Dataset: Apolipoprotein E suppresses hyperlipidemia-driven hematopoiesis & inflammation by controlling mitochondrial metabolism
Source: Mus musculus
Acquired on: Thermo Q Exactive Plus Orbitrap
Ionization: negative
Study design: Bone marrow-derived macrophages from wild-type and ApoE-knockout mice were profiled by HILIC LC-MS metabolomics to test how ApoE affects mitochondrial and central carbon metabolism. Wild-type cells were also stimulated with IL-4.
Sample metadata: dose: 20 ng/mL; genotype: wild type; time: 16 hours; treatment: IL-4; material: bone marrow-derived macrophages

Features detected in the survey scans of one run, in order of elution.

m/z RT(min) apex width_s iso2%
141.0119 6.30 1.4e5 41 -
113.0246 6.30 1.2e5 38 -
359.1721 6.30 9.3e4 39 -
122.9857 6.30 8.5e4 22 -
233.0669 6.30 8.2e4 43 -
287.1140 6.30 7.7e4 60 -
260.9743 6.30 7.7e4 24 -
293.1246 6.30 7.4e4 9 -
342.0788 6.30 7.4e4 19 -
305.1247 6.30 7.3e4 36 -
267.0547 6.30 6.5e4 31 -
243.0464 6.30 6.5e4 21 -
377.1281 6.30 5.9e4 9 -
83.0507 6.30 5.8e4 12 -
136.0076 6.33 6.7e5 29 -
189.0772 6.33 6.2e5 43 -
195.0877 6.33 5.8e5 22 -
171.0434 6.33 4.3e5 17 -
83.0255 6.33 3.6e5 67 -
189.0409 6.33 2.6e5 33 -
127.8976 6.33 2.3e5 62 -
169.0510 6.33 2.2e5 58 -
351.2034 6.33 2.1e5 27 -
205.0721 6.33 2.0e5 34 -
202.0264 6.33 2.0e5 62 -
127.0015 6.33 1.8e5 60 -
240.0284 6.33 1.6e5 19 -
238.0492 6.33 1.5e5 24 -
300.0401 6.33 1.4e5 36 -
173.0404 6.33 1.4e5 17 -
331.0442 6.33 1.2e5 27 -
283.0291 6.33 1.2e5 43 -
232.9795 6.33 1.1e5 82 -
398.1053 6.33 1.1e5 31 -
196.9946 6.33 1.0e5 36 -
333.1563 6.33 1.0e5 46 -
273.0569 6.33 1.0e5 27 -
169.8777 6.33 9.7e4 31 -
162.0856 6.33 9.3e4 41 -
191.0567 6.33 9.2e4 68 -
204.1325 6.33 9.2e4 46 -
188.0568 6.33 8.7e4 21 -
314.0839 6.33 6.5e4 10 -
149.0280 6.33 6.2e4 24 -
170.0826 6.33 6.0e4 24 -
235.0826 6.33 5.8e4 21 -
375.1669 6.33 5.8e4 15 -
293.1610 6.36 3.6e5 15 -
143.0214 6.36 1.9e5 109 -
252.9791 6.36 1.9e5 27 -
99.0088 6.36 1.6e5 34 -
299.0066 6.36 1.3e5 27 -
145.0146 6.36 1.0e5 26 -
192.9677 6.36 9.6e4 24 -
177.0409 6.36 9.5e4 21 -
319.0081 6.36 9.0e4 33 -
156.0669 6.36 8.6e4 125 -
174.0856 6.36 7.7e4 46 -
327.0678 6.36 7.3e4 19 -
302.0655 6.36 5.7e4 9 -
123.9023 6.39 1.4e6 67 -
131.0352 6.39 8.9e5 29 -
161.0459 6.39 7.6e5 17 -
143.0352 6.39 5.9e5 36 -
250.9819 6.39 5.9e5 27 -
125.9003 6.39 5.2e5 44 -
120.0385 6.39 5.1e5 135 -
172.9582 6.39 3.8e5 101 -
205.1085 6.39 3.7e5 44 -
275.0363 6.39 2.9e5 31 -
126.9053 6.39 2.9e5 37 -
158.0462 6.39 1.7e5 46 -
190.9707 6.39 1.4e5 53 -
141.0123 6.39 1.3e5 34 -
286.9124 6.39 1.3e5 24 -
277.0333 6.39 1.1e5 26 -
236.9715 6.39 8.7e4 74 -
204.0518 6.39 7.0e4 9 -
225.0653 6.39 6.1e4 12 -
180.0419 6.39 5.8e4 97 -
170.0463 6.39 5.7e4 10 -
119.0173 6.41 1.1e6 103 -
208.9350 6.41 9.3e5 14 -
277.0076 6.41 8.0e5 31 -
241.0308 6.41 6.9e5 91 -
173.0046 6.41 6.0e5 31 -
279.0046 6.41 5.4e5 56 -
85.0300 6.41 4.1e5 108 -
210.9320 6.41 3.2e5 22 -
101.0245 6.41 2.6e5 80 -
175.0016 6.41 2.4e5 26 -
156.9979 6.41 2.3e5 51 -
136.9915 6.41 1.9e5 111 -
279.0394 6.41 1.9e5 9 -
194.9061 6.41 1.8e5 7 -
141.1919 6.41 1.1e5 39 -
170.0242 6.41 1.1e5 19 -
259.0413 6.41 9.9e4 19 -
164.0220 6.41 9.5e4 33 -
154.0513 6.41 8.9e4 39 -
281.0018 6.41 8.6e4 79 -
209.9344 6.41 8.2e4 63 -
326.1112 6.41 7.8e4 38 -
200.1296 6.41 6.4e4 8 -
229.0893 6.41 6.3e4 26 -
120.0318 6.41 5.8e4 29 -
94.9810 6.44 1.4e6 26 -
122.9760 6.44 9.9e5 34 -
192.0670 6.44 9.5e5 15 -
136.8919 6.44 4.5e5 8 -
130.9575 6.44 3.5e5 94 -
179.0353 6.44 3.4e5 19 -
135.9712 6.44 3.3e5 106 -
169.8345 6.44 3.2e5 7 -
207.0433 6.44 2.9e5 15 -
203.0235 6.44 2.2e5 77 -
153.8689 6.44 2.1e5 5 -
199.0618 6.44 1.9e5 10 -
301.1662 6.44 1.7e5 34 -
172.8304 6.44 1.5e5 22 -
132.9546 6.44 1.5e5 85 -
97.0659 6.44 1.3e5 48 -
251.0692 6.44 1.2e5 17 -
236.9531 6.44 1.2e5 19 -
337.1334 6.44 1.1e5 34 -
209.0403 6.44 1.1e5 12 -
228.0436 6.44 1.1e5 7 -
301.1299 6.44 9.2e4 62 -
184.0983 6.44 9.0e4 38 -
273.1711 6.44 8.8e4 50 -
140.9544 6.44 8.2e4 114 -
258.1350 6.44 6.9e4 22 -
192.9589 6.44 6.7e4 48 -
91.0304 6.47 3.0e5 32 -
170.8335 6.47 2.8e5 22 -
168.8366 6.47 1.6e5 12 -
239.0600 6.47 1.6e5 20 -
225.0904 6.47 1.0e5 15 -
135.0316 6.47 1.0e5 20 -
314.1252 6.47 9.4e4 9 -
329.1614 6.47 7.3e4 29 -
118.0301 6.47 7.2e4 60 -
261.9779 6.47 6.8e4 22 -
253.1216 6.47 6.8e4 36 -
174.8293 6.47 5.7e4 20 -
217.0117 6.50 2.6e5 111 -
158.9109 6.50 1.5e5 88 -
89.0441 6.50 7.3e4 126 -
281.1163 6.50 5.9e4 7 -
158.9394 6.53 1.1e6 24 -
189.8618 6.53 3.2e5 17 -
191.8585 6.53 2.2e5 15 -
167.0717 6.53 2.1e5 14 -
198.0888 6.53 1.2e5 20 -
235.0615 6.53 1.1e5 17 -
321.0147 6.53 1.0e5 19 -
193.8545 6.53 1.0e5 15 -
287.0351 6.53 8.7e4 20 -
239.1057 6.53 7.8e4 48 -
311.1176 6.53 6.4e4 19 -
142.9251 6.53 6.0e4 10 -
323.0118 6.53 5.8e4 9 -
187.0615 6.56 7.2e5 113 -
526.1660 6.56 3.7e5 15 -
161.9360 6.56 2.8e5 15 -
285.0379 6.56 2.5e5 15 -
234.9761 6.56 2.3e5 84 -
193.0336 6.56 2.2e5 14 -
163.0242 6.56 2.1e5 20 -
245.0819 6.56 6.8e4 7 -
325.0969 6.56 6.2e4 17 -
303.2336 6.56 5.7e4 36 -
159.9395 6.58 5.4e5 17 -
137.0247 6.58 1.1e5 43 -
119.0307 6.58 8.9e4 138 -
297.0655 6.58 8.4e4 15 -
180.0340 6.58 8.3e4 20 -
373.0813 6.58 7.9e4 19 -
203.9464 6.58 7.6e4 22 -
119.1706 6.58 7.3e4 10 -
164.0720 6.58 7.2e4 145 -
156.9449 6.58 6.3e4 17 -
105.0137 6.58 6.2e4 8 -
253.0756 6.61 1.2e6 14 5
267.0910 6.61 8.5e5 20 -
271.1190 6.61 4.9e5 14 -
309.1020 6.61 2.5e5 20 -
165.0196 6.61 1.6e5 22 -
199.0091 6.61 1.6e5 17 -
204.9427 6.61 1.6e5 22 -
178.0184 6.61 1.3e5 10 -
196.0287 6.61 1.2e5 10 -
303.1241 6.61 1.0e5 10 -
223.0814 6.61 9.3e4 31 -
315.1455 6.61 9.1e4 24 -
139.9874 6.61 9.0e4 19 -
317.1418 6.61 8.5e4 12 -
273.0768 6.61 8.1e4 7 -
190.8597 6.61 7.5e4 15 -
299.1145 6.61 6.6e4 10 -
61.0205 6.61 6.6e4 22 -
144.0457 6.61 6.2e4 20 -
279.1276 6.61 6.2e4 7 -
302.1277 6.61 5.9e4 7 -
192.8567 6.61 5.8e4 12 -
233.0456 6.64 1.3e6 14 -
232.0492 6.64 8.8e5 12 -
131.0138 6.64 6.6e5 12 -
257.1399 6.64 6.4e5 19 -
164.9843 6.64 5.9e5 24 -
175.0209 6.64 4.6e5 12 -
173.0245 6.64 3.9e5 12 -
137.9915 6.64 3.4e5 17 -
172.0281 6.64 2.8e5 10 -
231.0663 6.64 2.3e5 10 -
190.0385 6.64 2.3e5 12 -
257.1762 6.64 2.1e5 19 -
323.1178 6.64 1.7e5 29 -
230.0701 6.64 1.6e5 12 -
252.0019 6.64 1.6e5 15 -
193.0313 6.64 1.5e5 12 -
296.0091 6.64 1.3e5 12 -
147.0280 6.64 1.0e5 12 -
137.9871 6.64 9.2e4 36 -
149.0244 6.64 9.2e4 12 -
221.0320 6.64 9.2e4 8 -
186.1139 6.64 8.9e4 17 -
224.0090 6.64 8.7e4 17 -
277.0526 6.64 8.7e4 10 -
242.9615 6.64 8.3e4 67 -
259.0612 6.64 8.3e4 12 -
236.0419 6.64 8.0e4 8 -
107.0215 6.64 7.9e4 15 -
258.9760 6.64 7.9e4 14 -
120.9772 6.64 7.3e4 20 -
276.0564 6.64 7.2e4 8 -
237.0384 6.64 7.2e4 7 -
115.0210 6.64 6.9e4 17 -
265.0391 6.64 6.4e4 7 -
135.9454 6.64 6.3e4 10 -
165.0386 6.67 9.6e5 15 -
130.0175 6.67 5.4e5 12 -
103.0401 6.67 4.7e5 14 -
285.1348 6.67 4.4e5 17 -
164.0423 6.67 4.4e5 14 -
260.0457 6.67 4.4e5 10 -
216.0389 6.67 4.3e5 10 -
174.0245 6.67 4.1e5 12 -
306.0458 6.67 4.0e5 10 -
103.0246 6.67 3.8e5 15 -
191.0350 6.67 3.0e5 12 -
307.0420 6.67 2.6e5 12 -
305.0493 6.67 2.5e5 10 -
231.0529 6.67 2.1e5 10 -
225.0054 6.67 1.9e5 15 -
192.0348 6.67 1.8e5 12 -
202.0387 6.67 1.8e5 15 -
252.9983 6.67 1.6e5 15 -
235.0419 6.67 1.5e5 10 -
173.0282 6.67 1.3e5 10 -
297.0054 6.67 1.1e5 15 -
220.0359 6.67 1.1e5 8 -
234.0452 6.67 1.1e5 8 -
259.0493 6.67 1.0e5 7 -
148.0283 6.67 9.2e4 15 -
258.0648 6.67 8.2e4 10 -
122.0249 6.67 7.8e4 164 -
214.8823 6.67 7.8e4 7 -
168.8325 6.70 1.1e6 17 -
120.0352 6.70 9.8e5 24 -
161.8425 6.70 2.9e5 15 -
203.0350 6.70 2.7e5 15 -
159.8455 6.70 2.6e5 15 -
208.9912 6.70 2.1e5 24 -
217.0505 6.70 1.6e5 12 -
207.9949 6.70 1.5e5 24 -
304.0530 6.70 1.4e5 12 -
216.0543 6.70 1.1e5 10 -
261.0768 6.70 9.0e4 14 -
171.0318 6.70 5.7e4 7 -
170.8296 6.73 1.9e5 10 -
247.0613 6.73 1.3e5 15 -
246.0650 6.73 9.6e4 14 -
190.0547 6.75 1.1e6 7 -
135.8950 6.75 1.1e6 7 -
160.8423 6.75 8.5e5 24 -
162.8397 6.75 7.6e5 24 -
158.0825 6.75 4.1e5 51 -
132.9005 6.75 4.1e5 7 -
137.8921 6.75 3.1e5 5 -
129.0195 6.75 3.0e5 10 -
225.9997 6.75 2.7e5 10 -
423.1242 6.75 2.3e5 10 -
155.9115 6.75 2.1e5 12 -
195.8112 6.75 1.8e5 9 -
315.1820 6.75 1.7e5 10 -
188.0932 6.75 1.7e5 10 -
157.9086 6.75 1.7e5 10 -
176.0391 6.75 1.6e5 9 -
225.0442 6.75 1.6e5 7 -
159.0303 6.75 1.5e5 15 -
177.8603 6.75 1.5e5 10 -
174.8613 6.75 1.4e5 12 -
357.0624 6.75 1.4e5 14 -
153.8689 6.75 1.3e5 9 -
287.1504 6.75 1.2e5 50 -
139.0014 6.75 1.1e5 10 -
199.8053 6.75 1.1e5 7 -
219.0086 6.75 1.1e5 27 -
284.0053 6.75 1.1e5 24 -
176.8593 6.75 9.6e4 10 -
237.0538 6.75 8.7e4 9 -
223.0747 6.75 8.6e4 32 -
179.8608 6.75 8.0e4 10 -
182.8573 6.75 7.7e4 7 -
199.0011 6.75 7.0e4 29 -
188.0357 6.75 6.1e4 12 -
139.9978 6.78 1.1e6 10 -
132.9467 6.78 5.0e5 19 -
118.9697 6.78 3.2e5 26 -
197.8083 6.78 2.4e5 7 -
180.8600 6.78 2.3e5 10 -
152.9369 6.78 2.2e5 38 -
134.9437 6.78 1.7e5 17 -
176.9813 6.78 1.7e5 22 -
178.8594 6.78 1.5e5 9 -
181.0509 6.78 1.4e5 29 -
96.9697 6.78 1.4e5 10 -
150.8869 6.78 1.1e5 7 -
166.8609 6.78 1.1e5 9 -
168.8580 6.78 1.0e5 9 -
184.8319 6.78 8.6e4 7 -
182.8618 6.78 8.3e4 10 -
155.8661 6.78 8.3e4 7 -
158.8470 6.78 6.8e4 19 -
194.9559 6.78 6.7e4 10 -
116.9727 6.81 1.0e6 121 -
96.9221 6.81 2.6e5 36 -
218.9714 6.81 2.4e5 10 -
192.9589 6.81 2.2e5 16 -
168.9145 6.81 1.4e5 26 -
217.9752 6.81 1.1e5 10 -
152.8840 6.81 8.7e4 10 -
220.9683 6.81 8.3e4 10 -
277.9420 6.81 8.2e4 48 -
182.8348 6.81 6.4e4 7 -
244.9678 6.81 5.9e4 10 -
200.9610 6.84 1.3e6 12 33
173.9682 6.84 9.3e5 14 -
199.9646 6.84 6.1e5 12 -
163.9879 6.84 2.7e5 24 -
112.8962 6.84 2.4e5 35 -
278.9382 6.84 1.6e5 50 38
286.9686 6.84 1.3e5 16 -
170.9116 6.84 9.8e4 28 -
177.9613 6.84 6.4e4 10 -
182.9949 6.84 6.1e4 10 -
198.9683 6.84 5.9e4 12 -
150.0563 6.84 5.9e4 19 -
216.0150 6.84 5.8e4 15 -
94.9907 6.87 1.2e6 9 -
168.0670 6.87 8.1e5 21 -
132.8866 6.87 7.7e5 21 17
204.0436 6.87 2.0e5 19 -
285.9724 6.87 7.5e4 27 -
243.9716 6.87 5.8e4 12 -
173.0046 6.90 3.5e5 43 -
193.0137 6.90 2.1e5 19 -
175.0016 6.90 1.1e5 47 -
195.0109 6.90 6.9e4 17 -
86.0253 6.90 6.9e4 33 -
206.0407 6.90 6.4e4 16 -
114.0311 6.98 5.9e4 16 -
70.9462 7.01 1.1e6 12 -
139.9848 7.04 1.9e5 26 -
185.0226 7.10 7.7e4 16 -
98.9840 7.16 1.8e5 47 -
157.0277 7.16 1.7e5 21 -
115.0403 7.19 4.8e5 40 -
203.0830 7.24 1.0e5 21 -
225.0247 7.24 6.3e4 21 -
241.0566 7.33 5.8e4 19 -
164.0721 7.36 1.2e6 19 -
94.9252 7.39 9.3e5 7 -
151.0264 7.39 3.0e5 17 -
174.0461 7.42 5.9e5 8 -
176.0431 7.42 3.6e5 8 -
239.0597 7.42 1.9e5 21 -
357.0624 7.42 1.6e5 8 -
201.0772 7.42 1.1e5 12 -
130.0876 7.44 8.7e5 12 -
187.0615 7.44 4.1e5 17 -
200.0487 7.44 3.6e5 19 -
152.0026 7.44 2.5e5 29 -
258.9757 7.44 1.0e5 28 -
202.0458 7.44 1.0e5 19 -
516.6586 7.44 6.0e4 45 -
243.1240 7.47 2.3e5 12 -
423.1242 7.47 1.9e5 8 -
276.9784 7.47 8.8e4 19 -
